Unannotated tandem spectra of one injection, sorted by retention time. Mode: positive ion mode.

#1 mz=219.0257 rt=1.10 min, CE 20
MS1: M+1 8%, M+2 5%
177.0655,100 82.0641,73 159.0262,69 196.9421,63 82.9438,53 189.9837,18

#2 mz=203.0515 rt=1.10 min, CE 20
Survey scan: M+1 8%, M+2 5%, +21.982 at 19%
70.0638,100 43.0177,87 60.0808,83 55.0544,74 56.9642,52 84.0824,50

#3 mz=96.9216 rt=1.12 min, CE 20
76.8723,100

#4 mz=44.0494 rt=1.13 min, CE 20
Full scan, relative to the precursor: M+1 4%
42.0358,100 44.0493,72

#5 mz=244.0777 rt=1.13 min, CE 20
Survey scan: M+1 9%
44.0494,100 163.0874,80 100.0751,69 61.0386,62 44.0129,58 80.9472,51 244.0765,51 153.0673,49

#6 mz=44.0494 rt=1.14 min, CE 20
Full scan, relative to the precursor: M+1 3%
43.0289,100

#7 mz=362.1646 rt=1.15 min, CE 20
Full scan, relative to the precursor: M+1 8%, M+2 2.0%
136.0479,100 249.1066,42 137.0510,16 230.0271,10 215.0816,8 152.0219,8 116.8911,8 40.9607,7 226.1584,7 231.9774,7 236.8516,7 250.1069,7 216.0137,6 265.0715,6 182.0143,5 231.0324,5 250.9994,5 252.7235,5 142.9480,4 114.0644,4 153.0239,4 187.9842,2

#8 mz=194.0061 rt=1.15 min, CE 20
80.9485,100 59.0724,49 120.1752,8

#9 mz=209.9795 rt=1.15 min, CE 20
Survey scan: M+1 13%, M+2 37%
55.0285,100 84.0807,77 40.9122,20

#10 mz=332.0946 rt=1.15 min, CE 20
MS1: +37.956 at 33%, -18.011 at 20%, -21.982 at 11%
314.0861,100 226.0682,67 228.0863,48 142.9464,42 152.0249,37 273.1181,37 211.1077,30 234.0731,29 313.0277,26 136.0464,25 164.9291,20 332.0919,20 234.9016,10 134.0049,9

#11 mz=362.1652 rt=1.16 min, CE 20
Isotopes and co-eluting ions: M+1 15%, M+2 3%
136.0477,100 249.1059,9 77.9691,4 219.0832,4 152.0227,4 283.0825,4 214.9711,4 112.8951,3 250.1092,3 114.8915,3 191.0396,3 56.0499,3 300.9545,3 267.9292,3 205.0058,2 231.9745,2 40.9615,2 118.9185,2 152.0151,2 301.0179,2 176.0072,2 211.9812,2 137.0461,2

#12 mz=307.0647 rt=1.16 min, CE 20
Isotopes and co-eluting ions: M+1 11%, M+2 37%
136.0466,100 80.9480,23 193.0682,17 180.8921,15 187.9870,11 128.9911,10 43.0291,9 137.0534,9 231.9715,9 114.0645,8 231.0561,7 43.0178,7 194.0062,7 245.1061,7 212.0430,6 265.0230,6 273.1444,6 40.9608,6

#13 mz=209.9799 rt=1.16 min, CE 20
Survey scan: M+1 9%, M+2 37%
40.9874,100 139.0535,30 43.6508,16 45.3366,16 124.3600,16 127.6912,16 204.0679,16

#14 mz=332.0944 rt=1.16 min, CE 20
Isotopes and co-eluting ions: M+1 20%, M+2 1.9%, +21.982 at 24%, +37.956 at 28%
314.0811,100 272.0099,73 61.0408,61 211.8895,61 62.9811,55 136.0448,54 244.0806,49 270.0919,49 57.0692,45 217.1564,45 40.9606,44 108.0264,42 228.9817,42 137.0534,39 296.0721,39 227.0982,37 138.0528,35 216.0157,31 289.9708,31 201.9336,28 228.0815,28 226.0690,27 143.9647,9

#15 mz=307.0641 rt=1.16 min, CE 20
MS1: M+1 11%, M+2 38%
136.0481,100 152.0121,13 187.9924,12 128.0694,12 82.9436,10 170.0235,8 155.0459,8 153.0167,7 191.0384,6 80.9474,5 264.0514,5 271.0729,5 111.9154,5 212.0449,5 194.0101,5 195.0339,5 247.1203,5 232.0672,5 209.9705,4 161.0104,4 74.9321,4 185.9967,4 186.0780,4 84.0810,4 198.9457,3 260.1225,3 196.8797,3

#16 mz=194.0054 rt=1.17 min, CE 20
46.0656,100 154.0321,93 58.0647,84 120.0236,16 176.9882,16

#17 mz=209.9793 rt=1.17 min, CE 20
85.0302,100 61.0377,31

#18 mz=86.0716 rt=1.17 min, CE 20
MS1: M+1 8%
40.0404,100 78.2704,36

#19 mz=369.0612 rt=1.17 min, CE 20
136.0475,100 142.9481,39 249.9868,28 152.0149,24 257.0760,21 196.8704,18 179.0807,13 71.0864,13 216.0284,13 114.0662,12 258.0760,12 351.1981,12 217.0390,12 214.0087,11 310.1500,11 256.0089,11 310.0835,11 250.8028,10 118.9193,10 255.9821,9 256.0906,9 309.0305,9 255.9518,9 137.0517,8 293.9692,6 191.0880,3 339.7122,3

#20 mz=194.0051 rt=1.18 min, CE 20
118.0774,100 56.9656,60 66.0412,60 170.9849,55

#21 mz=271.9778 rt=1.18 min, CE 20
70.0640,100 74.0244,46 213.0002,45 156.0771,41 226.1323,41 226.1201,36 167.0933,33 112.0569,32 255.0794,30 96.0446,28 169.0496,27 214.0071,27 140.0460,24 160.0323,24 214.0589,23 254.0781,19 56.9644,12 128.0217,7 166.9414,7

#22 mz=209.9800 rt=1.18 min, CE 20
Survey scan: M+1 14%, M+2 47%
124.3214,100 58.1676,90 66.9731,90 92.0526,90 123.7857,90

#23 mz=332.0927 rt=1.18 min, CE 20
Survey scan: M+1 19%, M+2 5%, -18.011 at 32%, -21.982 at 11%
84.0806,100 136.0451,85 314.0849,71 161.0347,54 40.9635,51 158.9811,42 160.0391,42 212.9919,41 116.0471,39 154.0240,36 218.1055,35 234.0741,35 228.0860,33 208.0774,32 182.1287,31 159.0517,29 72.9587,28 332.0927,28 153.0247,24 271.9941,24 245.1112,23 289.9706,23 287.0111,16 211.9847,11

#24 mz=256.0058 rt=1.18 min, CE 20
61.0399,100 152.9739,67 195.9813,57 56.0509,52 196.0144,51 144.0988,48 212.0914,48 74.9317,47 142.9445,47 153.0208,41 213.0030,40 124.9369,39 98.9867,35 148.9407,33 159.0181,32 118.9181,24 201.1818,10 217.7918,10

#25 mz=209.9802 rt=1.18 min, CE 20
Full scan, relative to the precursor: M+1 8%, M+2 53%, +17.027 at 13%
89.4757,100

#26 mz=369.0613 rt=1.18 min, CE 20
136.0480,100 142.9481,76 257.0718,19 196.8620,17 137.0512,12 158.9392,12 203.0590,11 152.0213,10 231.9963,10 191.0247,10 96.9215,9 180.9032,9 369.0666,9 176.0115,8 250.9469,7 237.0025,7 254.9666,6 259.1354,6 226.0712,6 204.0070,5 45.0524,5 249.1987,4 138.1806,4 352.8320,2 355.6541,2

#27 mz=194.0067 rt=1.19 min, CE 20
74.9320,100 52.1342,24 59.6611,24

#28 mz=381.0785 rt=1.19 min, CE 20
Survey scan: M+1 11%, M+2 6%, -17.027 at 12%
136.0461,100 114.0641,67 207.0192,33 57.0699,29 152.0228,28 46.0665,27 44.0484,25 252.1161,22 199.0212,21 203.0493,21 207.0515,21 322.8324,20 40.9607,19 132.0195,19 381.0833,18 287.0477,16 269.0344,13 335.1101,11 309.9206,9 180.8996,7 196.8747,6 108.8755,5 367.7448,5

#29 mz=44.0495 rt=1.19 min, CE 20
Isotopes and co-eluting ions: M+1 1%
44.0491,100 42.0343,92 42.0391,84 42.0206,43 42.1540,12

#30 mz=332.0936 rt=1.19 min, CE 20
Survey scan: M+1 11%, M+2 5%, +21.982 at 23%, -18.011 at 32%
136.0483,100 314.0816,46 236.0547,33 40.9603,33 143.0313,28 332.0935,27 279.0435,27 113.0210,24 201.9362,22 44.0487,19 69.0340,17 203.0139,17 295.9451,17 213.0035,16 245.0663,16 151.0466,15 182.8911,14 114.8994,14 176.0316,12 184.0989,12 234.8440,12 219.1009,7 224.2101,4 265.2964,4

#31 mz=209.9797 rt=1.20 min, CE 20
162.9964,100 55.0177,89 56.9354,24 160.8210,20 198.1967,20

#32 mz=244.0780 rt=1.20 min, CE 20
44.0488,100 85.0469,69 114.0711,60 127.0486,58 84.0626,57 40.9614,53 70.0657,53 130.0496,47 189.0922,47 86.0598,43 40.9704,33

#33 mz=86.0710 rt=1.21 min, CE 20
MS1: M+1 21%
40.5511,100

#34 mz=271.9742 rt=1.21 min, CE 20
115.0231,100 96.0444,98 97.0283,98 40.9706,90 43.0177,90 110.0728,85 253.0956,80 181.0717,76 45.0325,75 62.9829,75 70.0679,73 136.0334,68 216.0122,64 156.0745,61 230.0471,61 158.0664,56 248.9898,49 211.9790,47

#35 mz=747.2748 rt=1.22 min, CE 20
114.0648,100 747.2671,39 405.0149,36 690.1808,25 180.8953,25 362.1118,20 410.7670,19 518.7139,19 112.8970,19 227.1239,19 294.8348,18 536.8801,18 357.9437,17 173.0314,17 222.9947,17 633.9741,17 154.9733,17 536.9666,16 216.9976,16 397.7654,16 176.0111,15 212.8446,15 371.8822,15 152.0217,15 267.1139,15 316.0237,15 440.9939,15 525.1814,15 439.8828,14 274.0896,14 401.0677,14 496.9882,14 248.1166,14 298.8072,14 522.9146,14 635.0990,14

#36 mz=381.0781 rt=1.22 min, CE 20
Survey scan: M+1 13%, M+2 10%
152.0212,100 270.0666,87 169.0576,78 136.0471,69 43.0545,65 137.0510,63 267.0610,63 219.0528,62 205.0700,54 251.1120,54 144.9069,51 202.1151,51 158.9194,49 40.9616,47 242.1184,47 154.0595,38 157.1685,13

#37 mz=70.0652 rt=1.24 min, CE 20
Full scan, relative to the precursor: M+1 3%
70.0658,100 55.0287,98 44.0495,88 68.0492,88 54.1240,18

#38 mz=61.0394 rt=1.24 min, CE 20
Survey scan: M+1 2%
61.0068,100

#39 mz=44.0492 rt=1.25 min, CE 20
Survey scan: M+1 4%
43.0279,100 44.0496,63 42.9496,15

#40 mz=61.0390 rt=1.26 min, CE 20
45.0575,100 40.5912,20

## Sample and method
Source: Homo sapiens
MS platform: Bruker TIMS tof MS
Preparation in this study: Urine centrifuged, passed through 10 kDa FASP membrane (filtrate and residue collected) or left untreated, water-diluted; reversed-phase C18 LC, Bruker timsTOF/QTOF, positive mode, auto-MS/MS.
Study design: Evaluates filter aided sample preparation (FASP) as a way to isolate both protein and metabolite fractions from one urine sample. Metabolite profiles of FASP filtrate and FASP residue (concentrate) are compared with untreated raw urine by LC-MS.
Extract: FASP residue (concentrate)
Material: urine
Sample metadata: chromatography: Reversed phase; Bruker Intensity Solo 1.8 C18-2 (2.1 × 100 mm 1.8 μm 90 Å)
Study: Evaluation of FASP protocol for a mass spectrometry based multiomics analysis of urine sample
